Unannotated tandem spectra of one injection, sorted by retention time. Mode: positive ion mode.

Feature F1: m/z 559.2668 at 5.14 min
vs (over 60%) at m/z 559.2667.
s (25 to 60%) at m/z 142.9408,184.0797.
m (5 to 25%) at m/z 148.0056,255.2148,215.1799,135.1045,484.1836,159.1203,504.3072,243.2080,401.1209,148.1140,227.1797,159.0259,504.2699,541.2007,159.0623.

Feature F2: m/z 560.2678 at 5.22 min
vs (over 60%) at m/z 560.2623.
s (25 to 60%) at m/z 142.9355,184.0751.
m (5 to 25%) at m/z 147.9994,504.3057,558.2360,545.3350,147.0856,121.0647,229.0246,255.2166,397.3097,126.0137,140.9726,161.1283,184.0180,254.2094,139.0551.

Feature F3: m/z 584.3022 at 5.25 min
vs (over 60%) at m/z 184.0749,184.0520.
s (25 to 60%) at m/z 142.9471,547.3170,335.2700,359.0316.

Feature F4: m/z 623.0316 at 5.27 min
vs (over 60%) at m/z 540.0074,623.0336.
s (25 to 60%) at m/z 477.9926,558.0195.
m (5 to 25%) at m/z 475.9930,393.9686,455.9903,415.9715,413.9775,331.9532,541.0120,351.9626,289.9466,457.9815,539.9149,395.9679,353.9527,478.9830.

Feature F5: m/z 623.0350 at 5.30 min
vs (over 60%) at m/z 623.0338,540.0049.
s (25 to 60%) at m/z 477.9896,558.0161.
m (5 to 25%) at m/z 475.9918,393.9675,455.9849,413.9773,415.9724,331.9563,541.0056,351.9582,289.9417,311.9506,457.9802,395.9625.
w (up to 5%) at m/z 291.9402,269.9363.

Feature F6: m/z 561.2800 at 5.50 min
vs (over 60%) at m/z 142.9404,148.0049.
s (25 to 60%) at m/z 528.3204,561.2815,528.2612,506.3241.
m (5 to 25%) at m/z 215.1756,546.3161,175.1526,184.0810,507.3461,161.1371,201.1648,403.3071,283.2351,441.3341,529.3078,126.0262.

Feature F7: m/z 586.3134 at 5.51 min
vs (over 60%) at m/z 586.3152.
m (5 to 25%) at m/z 184.0792,495.1895,168.9989,512.2497,217.1353,317.0263,225.1598.

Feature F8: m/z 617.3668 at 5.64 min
vs (over 60%) at m/z 540.0042.
s (25 to 60%) at m/z 199.0249,477.9887,558.0155.
m (5 to 25%) at m/z 184.0763,476.0056,441.3386,459.3318,217.0360,560.2626,199.0009,455.9822,142.9462,351.9543,393.9734,413.9397,413.9723,204.9529.

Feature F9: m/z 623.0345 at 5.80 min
vs (over 60%) at m/z 623.0320,540.0057.
s (25 to 60%) at m/z 477.9875,558.0145.
m (5 to 25%) at m/z 475.9935,393.9697,455.9924,415.9698,413.9750,541.0103,289.9429,331.9576,351.9579,373.9601,457.9807,290.9272,353.9550,204.9758.

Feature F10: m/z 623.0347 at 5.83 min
vs (over 60%) at m/z 540.0085,623.0304.
s (25 to 60%) at m/z 558.0143,477.9868.
m (5 to 25%) at m/z 475.9943,393.9713,455.9886,413.9708,541.0121,331.9553,415.9654,351.9595,289.9406,287.9445,478.9929,457.9821,559.0208,245.9360.

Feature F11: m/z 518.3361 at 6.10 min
vs (over 60%) at m/z 184.0737.
m (5 to 25%) at m/z 104.1077,459.2387,367.3367,465.3053,126.0201,124.9990,465.2754,319.2387,337.2560.
w (up to 5%) at m/z 185.0784,227.1881,385.3469,208.0591,516.3219,145.1040,462.2733,128.0167.

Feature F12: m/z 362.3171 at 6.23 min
vs (over 60%) at m/z 362.3128.
m (5 to 25%) at m/z 139.0741,292.3045.
w (up to 5%) at m/z 138.0703,126.0680,152.0857,334.3155,292.2537,107.0906,139.0261,145.1047,319.1718,111.0823,112.0803,141.0901,180.1766,152.0656,129.0932.

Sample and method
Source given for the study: animalia
Mass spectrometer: maXis
Preparation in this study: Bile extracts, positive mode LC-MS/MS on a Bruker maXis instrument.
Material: bile
Method: positive mode LC-MS/MS, maXis
Data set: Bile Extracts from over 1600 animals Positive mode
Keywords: Bile Acids, Animals, Bile Salts
